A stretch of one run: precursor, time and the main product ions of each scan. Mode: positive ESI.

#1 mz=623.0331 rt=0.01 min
strong (>30%): 540.005 623.031
medium (5-30%): 331.954 393.970 413.975 415.975 455.986 475.995 477.989 541.008 558.017
weak (<5%): 351.959 559.020

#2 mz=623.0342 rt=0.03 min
strong (>30%): 540.006 623.032
medium (5-30%): 351.958 393.971 413.978 415.972 455.987 475.994 477.989 541.008 558.017
weak (<5%): 331.954 457.983

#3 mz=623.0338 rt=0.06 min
strong (>30%): 540.006 623.032
medium (5-30%): 351.961 393.971 413.976 415.973 455.988 475.995 477.988 541.009 558.016
weak (<5%): 331.955 457.981 478.987

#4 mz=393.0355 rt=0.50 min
strong (>30%): 156.981 174.991 193.002
medium (5-30%): 110.976 138.970 175.995 211.011 275.006
weak (<5%): 128.986 157.985 194.005 256.996 293.017

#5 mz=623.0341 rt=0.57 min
strong (>30%): 540.006 623.031
medium (5-30%): 331.953 393.971 413.979 415.975 455.988 475.994 477.990 541.008 558.017
weak (<5%): 351.959 457.980 478.991

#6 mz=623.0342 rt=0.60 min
strong (>30%): 540.007 623.031
medium (5-30%): 351.959 393.971 413.977 415.974 455.987 475.995 477.991 541.008 558.017
weak (<5%): 289.944 331.954 559.023

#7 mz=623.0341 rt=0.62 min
strong (>30%): 540.006 623.032
medium (5-30%): 331.954 393.970 413.976 415.972 455.988 475.995 477.988 541.008 558.016
weak (<5%): 351.961 457.981

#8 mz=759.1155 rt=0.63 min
strong (>30%): 121.065 622.027
medium (5-30%): 138.091 623.034 739.963
weak (<5%): 721.954

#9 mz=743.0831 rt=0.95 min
strong (>30%): 644.011
medium (5-30%): 122.058 645.016 646.011

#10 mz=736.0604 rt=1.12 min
strong (>30%): 644.013
medium (5-30%): 115.037 131.002 314.996 622.025 645.014 677.976

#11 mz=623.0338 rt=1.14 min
strong (>30%): 540.006 623.031
medium (5-30%): 331.954 393.972 413.976 415.974 455.990 475.994 477.990 541.007 558.015
weak (<5%): 351.959 353.955 478.987

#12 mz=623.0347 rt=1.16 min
strong (>30%): 540.006 623.032
medium (5-30%): 331.952 351.958 393.971 413.977 415.971 455.988 475.994 477.990 541.009 558.014
weak (<5%): 289.943 353.957

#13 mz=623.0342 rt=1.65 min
strong (>30%): 540.005 623.032
medium (5-30%): 331.953 393.970 413.976 415.970 455.989 475.993 477.989 541.012 558.016
weak (<5%): 351.960 353.956 457.983

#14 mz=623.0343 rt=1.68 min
strong (>30%): 540.006 623.033
medium (5-30%): 331.954 393.970 413.977 415.974 455.988 457.983 475.994 477.990 541.006 558.018
weak (<5%): 289.946 351.962

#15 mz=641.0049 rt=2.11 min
strong (>30%): 240.075 291.103 330.105 381.943 602.020

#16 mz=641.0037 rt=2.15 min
strong (>30%): 299.486 321.102 321.605 330.107 602.015

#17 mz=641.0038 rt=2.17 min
strong (>30%): 330.106 602.023 622.034 641.013

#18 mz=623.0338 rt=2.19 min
strong (>30%): 540.006 623.032
medium (5-30%): 331.953 351.962 393.969 413.976 415.974 455.988 475.993 477.989 541.008 558.018
weak (<5%): 457.986 478.988

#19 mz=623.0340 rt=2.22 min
strong (>30%): 477.990 540.006 623.032
medium (5-30%): 331.953 393.972 413.979 415.973 455.989 475.994 541.009 558.017
weak (<5%): 289.944 351.959 457.983

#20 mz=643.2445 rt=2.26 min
strong (>30%): 643.241
medium (5-30%): 330.105
weak (<5%): 240.073 321.103 453.037 463.178 494.516 523.197 602.009

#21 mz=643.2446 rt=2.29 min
strong (>30%): 643.242
medium (5-30%): 321.099 330.103
weak (<5%): 220.060 523.188 583.221 602.029 625.229

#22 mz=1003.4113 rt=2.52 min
strong (>30%): 143.070 203.093 221.101
medium (5-30%): 97.028 185.079 222.105 279.138 383.157 441.200
weak (<5%): 163.058 223.112 289.210 622.034 751.120

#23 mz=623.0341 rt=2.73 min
strong (>30%): 540.006 623.033
medium (5-30%): 289.942 331.955 393.971 413.979 415.970 455.988 475.993 477.988 541.011 558.018
weak (<5%): 351.959 559.018

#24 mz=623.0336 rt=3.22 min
strong (>30%): 477.990 540.006 623.031
medium (5-30%): 331.952 393.970 413.976 415.973 455.988 475.994 541.007 558.018
weak (<5%): 351.959 353.954 457.984

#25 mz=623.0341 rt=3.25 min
strong (>30%): 540.006 623.031
medium (5-30%): 331.952 393.970 413.974 415.972 455.987 457.985 475.993 477.989 541.008 558.015
weak (<5%): 351.959

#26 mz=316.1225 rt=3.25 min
strong (>30%): 139.020 167.053 195.047
medium (5-30%): 125.006 135.029 141.016 152.028 162.068 163.021 165.036 168.057 196.052 212.050 227.073

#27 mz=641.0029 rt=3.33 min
strong (>30%): 213.121 473.241 550.613 602.021 622.039 639.364 641.008
medium (5-30%): 472.231

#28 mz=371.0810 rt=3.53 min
strong (>30%): 187.006 205.017 223.027 241.039
medium (5-30%): 132.995 151.007 188.010 206.019 224.032 242.042
weak (<5%): 161.029 197.048 215.057 259.044

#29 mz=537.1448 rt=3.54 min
strong (>30%): 205.017 223.027 241.038 371.079
medium (5-30%): 206.019 224.033 242.043 372.086 389.089
weak (<5%): 187.005 207.020 259.049 327.063 390.099

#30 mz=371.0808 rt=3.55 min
strong (>30%): 187.006 205.017 223.027 241.036
medium (5-30%): 84.045 123.083 132.998 161.024 188.010 206.016 214.105 224.030 245.932 330.967

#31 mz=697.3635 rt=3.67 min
strong (>30%): 697.361
medium (5-30%): 120.080
weak (<5%): 622.040

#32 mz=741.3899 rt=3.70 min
strong (>30%): 741.387
weak (<5%): 246.467 558.291 661.076

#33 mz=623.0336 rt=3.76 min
strong (>30%): 540.006 623.032
medium (5-30%): 289.942 331.952 393.971 413.979 415.975 455.987 475.993 477.989 541.007 558.016
weak (<5%): 351.961

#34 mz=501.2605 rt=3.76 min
strong (>30%): 501.259
medium (5-30%): 229.157 498.249 498.748 499.255
weak (<5%): 133.084 137.062 151.079 322.211

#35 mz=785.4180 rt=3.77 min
strong (>30%): 785.413
medium (5-30%): 499.943 622.023 666.784 680.673 724.710

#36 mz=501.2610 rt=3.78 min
strong (>30%): 501.257
medium (5-30%): 229.152 498.252 498.750 499.251
weak (<5%): 70.064 86.095 89.054 99.988 131.072 156.076 215.138 485.204 499.172

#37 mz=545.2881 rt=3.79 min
strong (>30%): 545.285
medium (5-30%): 187.108 247.145 299.079 501.377 542.279 542.345 543.271
weak (<5%): 369.124 490.839

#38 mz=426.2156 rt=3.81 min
strong (>30%): 426.215
medium (5-30%): 120.081 189.106 262.117 299.140 304.110 313.202 423.215 423.711

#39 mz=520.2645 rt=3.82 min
strong (>30%): 520.263
medium (5-30%): 155.066 225.068 347.177 354.223 382.978 473.177 492.913 517.156

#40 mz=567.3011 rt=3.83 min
strong (>30%): 567.299
medium (5-30%): 187.104 564.295 564.793
weak (<5%): 229.159 437.233 565.280

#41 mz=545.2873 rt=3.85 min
strong (>30%): 545.285
medium (5-30%): 542.276 542.775
weak (<5%): 86.098 89.058 133.085 177.113 187.105 229.151 244.123 261.134 494.004 543.274 543.782

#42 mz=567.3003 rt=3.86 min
strong (>30%): 567.299
medium (5-30%): 89.062 339.166 564.215 564.273 564.792 565.289
weak (<5%): 177.111 199.100 283.171 340.184 371.081 407.226 565.217

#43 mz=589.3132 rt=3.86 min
strong (>30%): 589.313
medium (5-30%): 395.137 586.300 586.812 587.810
weak (<5%): 218.112 250.967 284.124 558.033 587.311

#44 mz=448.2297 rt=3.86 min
strong (>30%): 448.227
medium (5-30%): 124.078 194.079 221.137 445.217 445.723

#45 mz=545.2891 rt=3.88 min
strong (>30%): 545.286
medium (5-30%): 89.059 133.087 199.096 239.149 542.272 542.777
weak (<5%): 111.043 131.071 345.109 418.144 438.957 522.132 543.269

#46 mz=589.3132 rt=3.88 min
strong (>30%): 589.312
medium (5-30%): 586.307 587.292
weak (<5%): 133.085 233.153 304.134 321.061 393.830 523.281 559.013 574.874 579.783 583.768

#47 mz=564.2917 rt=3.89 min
strong (>30%): 564.291
medium (5-30%): 89.062 120.081 133.086 243.123 245.144 339.172 351.163 437.228 474.199 490.178 556.299

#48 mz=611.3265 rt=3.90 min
strong (>30%): 611.322
medium (5-30%): 608.328 608.817
weak (<5%): 89.060 133.085 343.151 438.242 495.234 499.102 563.156 582.595 608.219 609.310

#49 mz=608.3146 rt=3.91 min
strong (>30%): 608.317
medium (5-30%): 123.082 133.087 159.098 323.177 408.230 605.276

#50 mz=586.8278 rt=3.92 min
strong (>30%): 89.060 133.085 177.111 239.147 261.132
medium (5-30%): 137.060 177.063 229.125 243.123 468.100 470.086 481.267 558.014 585.247

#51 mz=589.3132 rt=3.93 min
strong (>30%): 589.313
medium (5-30%): 586.300 586.806
weak (<5%): 89.061 133.085 144.076 239.150 263.145 305.154 393.210 481.274 549.275 587.308 587.799

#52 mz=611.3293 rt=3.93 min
strong (>30%): 611.326
medium (5-30%): 89.058 133.087 608.313 608.817
weak (<5%): 111.042 177.111 217.110 303.085 375.199 609.334

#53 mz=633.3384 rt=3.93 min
strong (>30%): 633.337
medium (5-30%): 630.326 630.834 631.329
weak (<5%): 89.061 133.082 164.073 201.123 355.167 481.267 572.597 586.769 631.283 631.823

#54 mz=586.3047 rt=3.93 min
strong (>30%): 586.304
medium (5-30%): 89.061 99.047 393.211 578.817 584.287
weak (<5%): 177.110 217.105 261.132 331.174 380.144 584.195

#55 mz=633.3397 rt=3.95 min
strong (>30%): 633.338
medium (5-30%): 133.087 630.331 630.827
weak (<5%): 89.060 155.070 177.109 199.098 261.130 462.866 616.921 622.854 631.322 631.357

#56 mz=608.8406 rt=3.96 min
strong (>30%): 87.045 89.059 111.043 133.085 177.112 201.125 305.153 331.181 389.183 393.205 437.247 600.337 600.825
medium (5-30%): 467.199

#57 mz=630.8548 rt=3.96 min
strong (>30%): 89.061 133.086 177.110 199.094 217.104 283.176 306.157 419.235 621.252
medium (5-30%): 261.131 331.172 418.137 586.265 612.323

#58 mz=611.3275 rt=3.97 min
strong (>30%): 611.325
medium (5-30%): 133.085 608.314 608.821
weak (<5%): 89.060 131.069 155.072 177.110 217.102 287.148 305.155 331.174 375.208 609.318

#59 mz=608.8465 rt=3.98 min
strong (>30%): 89.059 133.086 177.112 243.121 600.330 607.304
medium (5-30%): 112.047 137.063 217.104 261.133 331.171 505.259 554.333 565.169

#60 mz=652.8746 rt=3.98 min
strong (>30%): 133.086 177.115 229.152 283.174 305.165 343.165 349.183 482.281 622.047 644.857 651.252 651.372

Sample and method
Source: Homo sapiens
Instrument: maXis
Material: feces
Clinical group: Crohn's disease
Dataset: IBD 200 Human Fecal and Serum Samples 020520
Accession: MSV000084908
